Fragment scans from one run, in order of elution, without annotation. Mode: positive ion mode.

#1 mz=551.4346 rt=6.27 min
strong (>30%): 186.0804 519.8243 250.2561 250.2341 446.8850 465.2368 173.0779 397.8138 288.9373 480.8162 215.0927 174.0269

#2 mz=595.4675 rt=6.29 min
strong (>30%): 243.1191 316.1831 226.9525 285.1042 232.9327 592.4466 572.7812 109.0968 401.3216 469.2454 525.3005 215.0852 331.2109 309.1603 450.2308 263.1088 227.1264 347.1694 454.8489 509.2793 171.0836 332.1822 411.9505 216.0990 401.2140 432.1512 243.9379 531.2643

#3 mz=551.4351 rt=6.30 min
strong (>30%): 320.8245 288.9337 186.0884 480.2096 353.2801 412.8637 494.5784 490.4187 549.4929 205.0667 478.8240 287.1573 327.1999 484.1070 505.5997 220.9317 489.0888 141.0451 215.0881 479.2627 529.8435 350.8983 423.6680 154.0554 214.1145 257.8421 466.2391 531.3148

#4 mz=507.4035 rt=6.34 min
strong (>30%): 421.2123 220.9405 311.1998 288.9235 171.0618 211.2041 312.8236 226.9494 453.2334 505.3178 354.7476 381.2183 115.8490 128.9541 391.7762 483.8398 504.2856 307.1866 371.1648 372.1699 425.1887 122.0685 252.9830 387.9260 133.0879

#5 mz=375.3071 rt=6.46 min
strong (>30%): 315.1874 344.4045 358.3462 281.1159 255.1931 217.7484 349.1363 301.1787 373.1139 373.1485 259.8743 295.1884 335.1617 373.2383 184.0739 283.9589 177.1243 96.9178 316.2015
medium (5-30%): 182.9902 373.1880

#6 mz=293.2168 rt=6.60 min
strong (>30%): 160.1318 273.2152 158.9633 140.1057 181.0488 149.0230
medium (5-30%): 235.9756 197.0227 101.0563 236.9394 261.3196 265.2878 163.1098 222.0473 226.9487 291.1378 277.1397 291.1911 140.9146 155.0294 158.1293 235.1632 159.0967 189.0582 268.0334

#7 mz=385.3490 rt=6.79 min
strong (>30%): 324.3337 285.1779 256.9959 317.2027 383.1475 383.1943 204.9754 257.1363 346.1763 383.3073 107.0900 283.2720 225.1543 147.0196

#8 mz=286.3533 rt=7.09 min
strong (>30%): 284.3326 284.2896 284.2006 248.1792 129.1709 242.8788 46.0105 269.3091 100.9294 135.0183 219.9121 268.2655 229.0703 171.0104 217.9072 183.0792 191.9946 231.2166 284.1536 127.8850 217.0445 283.0579 127.1503 242.1692 121.9650 269.2438 220.9386
medium (5-30%): 268.3007

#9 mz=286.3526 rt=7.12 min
strong (>30%): 284.3325
medium (5-30%): 284.1618 220.9698 243.1456 114.1418 268.3077 165.1572 238.9473 265.9077 201.1813 258.8940 144.1027 101.9415 127.1548 194.1845

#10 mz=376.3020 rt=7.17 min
strong (>30%): 288.9220 264.1207 293.9268 228.8417 220.9404 312.8994 110.1363 115.0770 222.1100 374.1838 373.2760 204.9269 243.9563 131.0868 226.9493 319.2259 329.9010 205.1036 239.9547 313.2107 374.2217

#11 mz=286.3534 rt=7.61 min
strong (>30%): 284.3349 97.0963 247.1240 284.2209 270.1295 280.9362 138.1368 156.8861 144.1027 58.9546 248.2451 268.2588 284.3104

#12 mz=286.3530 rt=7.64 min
strong (>30%): 284.3333 117.0922 229.0884 258.0759 284.2927 202.0231 269.2373 220.9339 268.2995 145.9718

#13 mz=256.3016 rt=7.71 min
strong (>30%): 109.0778 143.0653 162.8203 196.7687 209.0230 254.1166 229.2388 236.9365 240.2621 220.0210 214.9212 131.1002 231.9279 254.1611

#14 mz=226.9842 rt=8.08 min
strong (>30%): 145.9320 163.9432 158.9609 138.9730 225.1229 107.0858 185.9362
medium (5-30%): 136.9490 201.9865 225.1338 109.0988 156.1741 207.1634 186.9553 98.0989 152.9680 184.9851 204.9697 161.1315 172.0843 143.9905 117.9314 210.2244

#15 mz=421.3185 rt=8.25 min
strong (>30%): 419.2579 226.9639 288.9243 338.1447 386.7895 218.9187 336.9565 179.0681 350.8935 419.7728 353.2531 295.2036 343.0508 171.0572 205.1062 418.3065 200.9723 282.9105 329.8500
medium (5-30%): 419.3190

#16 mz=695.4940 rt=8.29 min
strong (>30%): 226.9501 229.9507 265.9564 135.0045 545.3017 627.0447 288.9204 159.9893 427.9088 440.2543 200.9527 583.9637 628.7948 220.9284 262.2441 349.9551 391.1813 305.9217 305.1704 305.2051 645.4947 332.9183 373.2682 402.2344 405.1729 674.4618 693.3979 637.2856

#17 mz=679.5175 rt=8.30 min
strong (>30%): 135.0022 406.9492 220.1808 301.9462 406.8448 654.9881 282.2885 608.8965 128.1418 219.1751 349.2706 406.3594 275.1597 295.9463 546.3250 181.0855 635.3231 165.0831 397.0909 677.4053 571.7713 676.6285

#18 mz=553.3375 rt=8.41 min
strong (>30%): 419.1904 551.3517 485.8468 479.3512 376.2156 323.2850 530.9894 449.2310 309.2130 444.8681 286.1098 420.1900 459.9089 487.1020 296.1180 509.4108 406.1568

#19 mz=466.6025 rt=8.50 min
strong (>30%): 463.2699 377.4098 464.2883 383.9788 303.1622 374.8089 464.7873 373.1043 385.1807 156.1000 227.9613 286.9490 403.9458 156.0802 442.1451
medium (5-30%): 147.0490 355.8513 262.9222 408.7872 427.2767 167.0016 369.0374 336.2243 425.2185 226.9494

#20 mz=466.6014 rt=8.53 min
strong (>30%): 464.3052 463.2684 128.9539 385.8131 283.1725 463.7786 464.7395 242.2851 314.8510 173.0832 243.9443 341.0977 353.8904 354.8605 223.0933 199.0902 315.0063 317.9444 433.2610 329.0132

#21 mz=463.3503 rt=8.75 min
strong (>30%): 359.3590 142.0638 452.2830 460.2950 220.9091 311.1944 459.7487 417.0487 424.2477 242.2822 424.9406 268.9649 141.1261 424.1575 332.1221 263.8723 297.0788 424.8463 295.0587 425.7613 461.2304 442.3847 226.9503 390.2397 327.9279

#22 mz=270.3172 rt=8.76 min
strong (>30%): 200.9650 251.2003 268.2145 136.0058 135.0004 209.0416 227.0312 219.9048 224.2604 156.1773

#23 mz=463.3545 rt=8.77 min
strong (>30%): 463.3561 239.0869 423.4606 226.9503 456.3370 460.7983 336.9804 418.8951 461.7898 134.0935 254.1754 415.1892 450.8575 325.1634 424.8908 425.1288 461.3300

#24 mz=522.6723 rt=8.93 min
strong (>30%): 271.3239 184.8996 343.1565 348.2101 154.0586 203.8614 252.8705 237.1008 251.1268 264.1149 442.2970 464.5184 485.2221 270.3210 292.1539

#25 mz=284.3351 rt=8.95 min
strong (>30%): 192.1808 102.0910 223.1954 159.9703 265.2545 130.1235 228.2296 230.9884 282.2788

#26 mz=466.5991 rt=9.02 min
strong (>30%): 463.7898 464.2956 225.0691 307.8584
medium (5-30%): 366.8820 395.4538 463.2707 407.9079 158.9676 278.1336 381.1583 463.3485 464.4113 464.7330 283.1771 464.7739 250.1440 265.9575 129.9850 399.1900 464.3450

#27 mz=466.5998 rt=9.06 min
strong (>30%): 395.6750 265.9572 382.1764 463.7850 350.3333 226.2586 351.9179 209.0792 286.7103 291.8919 421.2201 427.7878 393.8683 397.2638 463.2745 161.0591 333.2653 333.1853 464.2852

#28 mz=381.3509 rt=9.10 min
strong (>30%): 109.1003
medium (5-30%): 110.1077 315.9266 342.2321 312.1360 158.9651 316.1884 200.9626 137.0594 379.1874

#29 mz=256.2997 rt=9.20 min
strong (>30%): 238.2517 190.9825 141.9641 196.2040 197.1277 247.7233 214.2145 158.9625 174.9028 211.1097 233.2133 116.1067 146.0954 240.0758 139.9890

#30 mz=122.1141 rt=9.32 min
strong (>30%): 107.0714 106.0654
medium (5-30%): 94.0658 114.1274 114.9750 89.9207 108.0728 114.8876 47.9337

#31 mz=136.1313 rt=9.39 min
strong (>30%): 121.0867 120.0814
medium (5-30%): 122.0888 107.0740 115.9651 118.0638 108.0646 106.0633

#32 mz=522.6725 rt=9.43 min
strong (>30%): 184.8936 177.0616 165.1655 270.3071 231.1963 289.8584 520.5894 207.1296 312.2651 191.1086 352.8322 388.8445 405.1343 503.3042 252.8697 452.8025 520.3878 520.8327 320.8643 419.2204 455.2701

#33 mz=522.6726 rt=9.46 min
strong (>30%): 135.0443 487.3796 207.1010 405.8596 178.1116 284.3024 503.3177 306.8806 124.1087 320.8680 325.0912 331.9254 336.9471 354.8910 249.1435 270.3139 335.1306 297.9738 447.2980 455.9200 457.4466 519.2855 519.5485 388.8539 520.3223 520.5811

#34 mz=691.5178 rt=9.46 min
strong (>30%): 172.1449 311.3024 226.9517 689.3792 223.1322 215.1295 689.4215 199.1775 272.1948 339.0762 441.7979 220.1727 552.7500 352.8954 404.9061 539.0217 237.9373 242.9294 566.8311 689.4977 453.1117 391.2433 430.9139 490.8694 193.1219 268.0904 364.8940 401.9286

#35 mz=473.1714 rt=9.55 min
strong (>30%): 471.1045 172.1145
medium (5-30%): 395.1674 265.9637 471.2646 441.2601 399.1806 133.9803 175.0575 268.0283 335.3126 452.1251 431.3085 226.9499 435.2848 318.8642 337.9521 116.0531 184.8872 293.1844 270.9731 471.4687 347.0551 465.4479 200.9449 285.0643 471.2804 286.0288

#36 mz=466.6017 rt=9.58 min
strong (>30%): 242.2835 172.1219 174.0797 463.2986 464.7898 262.9255 265.9509 264.9232 463.7746 265.9736 173.1201 435.2851 225.0744 464.2914 425.2350 396.2167 381.2970 243.9415 452.9466 461.6910

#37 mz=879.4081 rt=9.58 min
strong (>30%): 471.1043 473.1010
medium (5-30%): 472.1057 172.1149 474.1031 286.0361 475.0949 268.0276
weak (<5%): 226.9500 127.8901 334.9631 265.9626 290.0331 270.0336 301.2044 488.8264 375.1711 436.7351 158.9671 116.0593 174.1082 331.1248 475.9991 173.1150 287.0400 128.1400 225.8811 442.3335

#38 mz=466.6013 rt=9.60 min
strong (>30%): 463.2717 464.3019 463.7810 463.1848 270.3172 200.9537 156.0753 217.1306 242.2788 265.9650 408.2407 158.9680 268.0581 433.7425 282.2063 464.7749 128.9523 281.8654 172.1202 286.0300 258.8958

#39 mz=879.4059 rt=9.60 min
strong (>30%): 471.1078 473.1023
medium (5-30%): 472.1087 172.1168 474.1062 226.9472 475.0973 288.0345 128.1491 116.0465 270.0283 605.8909 165.0557
weak (<5%): 187.0130 430.9250 309.0459 174.1297 486.9146 225.1074 227.7423 268.0308 265.9550 220.9354 470.8777 174.9525 197.0073 560.4118 364.1351

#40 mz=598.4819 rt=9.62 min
strong (>30%): 595.3792 226.9523 596.4103 596.9196 450.3127 358.2636 194.0940 300.9700 499.3621 596.4676 381.2742 404.7826 482.8355 529.2914 464.9037 566.8824 377.2132 465.3071 588.3940 294.9354 551.7688 595.5446 559.5785 514.2517 555.8286 257.0768

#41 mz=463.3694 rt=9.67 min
strong (>30%): 226.9543 323.3644 385.2417 393.2148 220.9411 219.0464 339.1863 461.2932 377.2051 333.8061 235.1250 351.1802 417.2226 264.9686 309.9033 440.8868 399.2487 449.4175 227.1959 351.2080 446.3560 415.7972 242.2880

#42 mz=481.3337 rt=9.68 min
strong (>30%): 479.2725 288.9243 278.8965 376.2010 355.0898 414.3216 188.0402 190.8722 442.3085
medium (5-30%): 107.9652 394.1519 422.8422 441.2888

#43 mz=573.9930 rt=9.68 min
strong (>30%): 309.9278 377.8043 279.8943 178.1223 306.8982 210.1159 161.1296 375.1982 414.7875 562.8871 439.1421 353.2100 437.0347 565.9097 570.9412 133.0814 323.1891 529.3641 571.3257

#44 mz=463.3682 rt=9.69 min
strong (>30%): 460.2800 461.2593 214.2607 237.2197 239.1359 378.2221 294.9316 460.8107 353.8947 363.0189 461.1696 194.9819 377.0041 157.0537 256.9681 363.9142 419.2538 445.3933 291.2288 419.2206

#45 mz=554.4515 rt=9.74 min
strong (>30%): 551.3573 552.3597 543.3816 552.4020 210.1221 263.1713
medium (5-30%): 551.9656 294.9391 417.2366 201.1232 313.1314 518.2352 377.2174 226.9540 421.8861 538.5195 236.9247 262.1652 486.9196 261.2220 282.3170 362.9135 552.6175 551.9036 389.1202 544.8873 332.2961 351.8806

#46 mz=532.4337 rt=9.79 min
strong (>30%): 529.3008 529.8951 155.0948 397.2432 288.9243 298.3553 527.2967 243.9447 330.7231 473.3893 230.9302 286.8479 166.0926 356.9031 530.3350 530.4084 144.0746 521.8506 403.2862 362.9279 269.3103 400.3267 419.2695 521.3483 530.3739 177.1172 499.5527 261.1378

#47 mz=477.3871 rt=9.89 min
strong (>30%): 153.0547 154.0608 365.1885 269.1244 477.3840 380.3459 343.1300 475.3065 168.0267 254.1435 223.0016 475.4128 121.0619 226.9472 341.2086 463.1846 250.1875 271.0832 475.1034

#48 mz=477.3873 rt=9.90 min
strong (>30%): 365.1955 253.0670 475.3525 474.0974 171.0710 474.3150 475.8487 441.2544 173.9747 284.3259 445.5449 329.1941 254.2893 309.1926 459.2742 474.8126 107.9941 295.8344 339.2485 475.1399 475.2837 270.0161 109.0991 116.0507 172.1214 398.6920 153.0570 475.0903

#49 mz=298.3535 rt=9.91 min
strong (>30%): 207.1727 298.3501 166.0284 226.9530 265.1824 215.8860 184.8870 256.2668 159.9672 296.0813

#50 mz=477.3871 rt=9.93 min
strong (>30%): 153.0553 366.1994 475.1032 129.1603 475.3322 417.2961 474.1130 189.1525 151.0355 243.9449 475.3024 367.1939 459.2661 178.1145 365.1934 133.0907 228.2741 321.2962 329.2486 475.2662 312.8248 204.9734 452.8539 474.3037 475.8014 216.9196 226.9563 183.0452

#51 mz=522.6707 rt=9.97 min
strong (>30%): 320.8566 305.9095 270.3142 280.3112 337.8543 438.2635 455.2670 485.7978 488.3366 379.2607 215.0541 453.1720 497.9628 310.8188 520.3029 503.3055 320.9649 456.8477 185.8884 485.2920 469.3898 520.5812 264.9303 388.8544 481.6605 386.9487 184.8887 464.4495

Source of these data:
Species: Cyanobacteria
MS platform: maXis
Preparation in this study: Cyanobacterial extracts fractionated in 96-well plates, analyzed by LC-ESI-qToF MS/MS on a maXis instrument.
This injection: method: LC-ESI-qToF MS/MS, maXis
Study: Cyanobacteria
Accession: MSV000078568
